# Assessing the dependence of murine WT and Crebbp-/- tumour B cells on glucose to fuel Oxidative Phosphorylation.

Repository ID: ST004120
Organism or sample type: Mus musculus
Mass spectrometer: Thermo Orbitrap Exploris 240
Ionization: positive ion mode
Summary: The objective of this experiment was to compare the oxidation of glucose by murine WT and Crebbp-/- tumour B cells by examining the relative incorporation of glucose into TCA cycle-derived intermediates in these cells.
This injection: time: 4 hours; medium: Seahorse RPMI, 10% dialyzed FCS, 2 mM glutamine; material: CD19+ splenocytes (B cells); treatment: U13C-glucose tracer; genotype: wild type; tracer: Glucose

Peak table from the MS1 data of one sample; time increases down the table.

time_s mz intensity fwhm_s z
1254 138.111 4.5e4 63 -
1255 124.087 1.6e5 6 -
1258 119.082 4.3e5 8 -
1258 98.071 3.3e5 10 -
1258 101.071 2.1e5 6 -
1258 110.071 9.5e4 9 -
1258 122.071 9.3e4 7 -
1258 76.039 7.7e4 8 -
1258 86.084 5.9e4 8 -
1258 115.087 4.2e4 8 -
1260 103.087 5.9e5 6 -
1260 212.090 1.1e5 9 -
1260 125.082 4.5e4 8 -
1261 215.094 5.6e4 57 -
1262 219.174 2.3e5 27 1
1270 298.347 9.6e4 29 -
1270 194.085 5.9e5 20 -
1270 195.123 8.7e4 16 -
1274 98.071 5.5e5 3 -
1275 103.087 6.4e5 3 -
1275 124.087 2.3e5 3 -
1275 101.071 2.1e5 4 -
1275 126.103 8.3e4 6 -
1275 140.082 6.0e4 9 -
1279 146.084 4.0e4 10 -
1285 212.089 1.2e5 26 -
1285 104.107 4.0e4 39 -
1286 112.087 8.7e5 5 -
1286 98.071 4.3e5 3 -
1286 124.087 1.8e5 3 -
1286 110.071 8.1e4 6 -
1287 103.087 4.7e5 3 -
1287 101.071 1.5e5 4 -
1287 97.076 5.2e4 6 -
1288 195.123 7.4e4 14 -
1288 175.133 3.9e4 12 -
1292 100.078 4.4e4 17 -
1293 195.123 8.8e4 9 -
1294 85.076 3.4e5 4 -
1294 98.071 3.0e5 4 -
1294 124.087 1.6e5 4 -
1294 103.087 1.6e5 4 -
1298 194.085 6.2e5 20 -
1300 195.123 8.8e4 6 -
1304 85.076 5.6e5 4 -
1304 103.087 3.3e5 4 -
1304 110.071 5.9e4 14 -
1304 215.094 5.3e4 27 -
1306 195.123 8.1e4 9 -
1308 112.087 9.0e5 20 -
1308 85.076 4.9e5 4 -
1308 103.087 2.9e5 4 -
1309 212.102 1.1e5 22 -
1310 212.099 3.0e5 4 -
1310 161.111 4.8e4 30 -
1311 100.074 4.6e4 26 -
1313 212.089 1.1e5 36 -
1313 212.089 1.1e5 5 -
1314 85.076 5.6e5 4 -
1314 103.087 3.6e5 4 -
1314 98.071 2.0e5 4 -
1314 124.087 1.1e5 5 -
1314 195.123 8.2e4 4 -
1317 146.084 4.5e4 10 -
1319 195.123 8.6e4 13 -
1320 194.085 6.4e5 13 -
1326 194.085 7.0e5 4 -
1326 212.090 1.1e5 10 -
1326 333.189 3.9e4 138 -
1327 85.076 7.9e5 4 -
1327 103.087 3.8e5 4 -
1331 85.076 8.4e5 4 -
1331 103.087 5.3e5 4 -
1331 98.071 2.7e5 4 -
1331 101.071 1.2e5 4 -
1331 124.087 1.1e5 8 -
1332 194.085 6.5e5 7 -
1333 146.084 4.1e4 10 -
1334 195.123 7.6e4 9 -
1335 95.061 6.6e5 149 -
1337 175.133 4.0e4 40 -
1338 85.076 4.8e5 4 -
1338 103.087 3.2e5 4 -
1344 101.071 1.1e5 8 -
1344 195.123 9.3e4 8 -
1344 110.071 6.0e4 4 -
1344 97.076 4.1e4 24 -
1344 112.087 9.6e5 5 -
1344 85.076 6.1e5 6 -
1344 103.087 4.1e5 5 -
1344 98.071 2.8e5 4 -
1344 124.087 1.4e5 4 -
1347 194.085 7.6e5 17 -
1348 174.185 4.5e4 23 -
1350 171.116 6.7e4 5 -
1351 215.094 6.5e4 45 -
1354 95.061 6.7e5 20 -
1354 103.087 6.3e5 4 -
1354 98.071 4.2e5 4 -
1354 124.087 1.3e5 4 -
1354 97.076 4.0e4 15 -
1357 195.123 8.3e4 16 -
1358 212.090 1.6e5 17 -
1360 171.116 6.7e4 9 -
1360 100.078 4.2e4 10 -
1361 85.076 1.0e5 5 -
1362 194.085 7.3e5 13 -
1364 95.061 7.0e5 7 -
1364 212.089 1.5e5 4 -
1365 195.123 6.7e4 6 -
1370 112.087 9.7e5 5 -
1371 85.076 5.6e5 4 -
1371 103.087 3.8e5 4 -
1371 122.071 5.0e4 8 -
